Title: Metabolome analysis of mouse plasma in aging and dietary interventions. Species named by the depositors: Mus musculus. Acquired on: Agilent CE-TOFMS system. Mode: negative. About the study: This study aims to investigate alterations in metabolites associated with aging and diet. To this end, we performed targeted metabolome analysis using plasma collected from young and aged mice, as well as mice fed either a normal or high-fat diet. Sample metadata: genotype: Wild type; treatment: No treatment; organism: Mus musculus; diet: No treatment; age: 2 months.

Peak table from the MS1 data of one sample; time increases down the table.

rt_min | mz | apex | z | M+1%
6.70 | 124.037 | 2.6e3 | - | -
6.71 | 60.122 | 8.3e3 | - | -
6.71 | 60.856 | 2.7e3 | - | -
6.71 | 61.565 | 1.7e3 | - | -
6.72 | 60.090 | 9.8e3 | - | -
6.72 | 121.717 | 1.5e3 | - | -
6.73 | 60.150 | 7.2e3 | - | -
6.73 | 92.215 | 4.2e3 | - | -
6.74 | 61.584 | 1.8e3 | - | -
6.74 | 61.607 | 1.6e3 | - | -
6.77 | 120.807 | 2.8e3 | - | -
6.77 | 124.041 | 2.2e3 | - | -
6.77 | 121.280 | 2.1e3 | - | -
6.77 | 118.125 | 1.9e3 | - | -
6.78 | 60.208 | 6.2e3 | - | -
6.78 | 144.992 | 3.1e3 | - | -
6.79 | 92.144 | 1.1e4 | - | -
6.81 | 118.289 | 1.9e3 | - | -
6.81 | 118.694 | 1.7e3 | - | -
6.81 | 96.971 | 1.6e3 | - | -
6.83 | 121.229 | 2.3e3 | - | -
6.83 | 61.196 | 2.2e3 | - | -
6.84 | 119.811 | 8.8e3 | - | -
6.84 | 60.131 | 8.4e3 | - | -
6.84 | 92.427 | 2.4e3 | - | -
6.85 | 122.038 | 2.9e3 | - | -
6.85 | 58.498 | 2.2e3 | - | -
6.85 | 121.267 | 2.0e3 | - | -
6.85 | 121.524 | 1.8e3 | - | -
6.87 | 120.640 | 3.3e3 | - | -
6.87 | 61.529 | 1.7e3 | - | -
6.88 | 119.606 | 1.5e4 | - | -
6.88 | 59.911 | 8.0e3 | - | -
6.88 | 61.164 | 2.4e3 | - | -
6.89 | 60.651 | 3.3e3 | - | -
6.91 | 120.175 | 7.3e3 | - | -
6.91 | 118.327 | 2.0e3 | - | -
6.91 | 62.068 | 1.5e3 | - | -
6.93 | 60.168 | 6.7e3 | - | -
6.93 | 60.511 | 4.0e3 | - | -
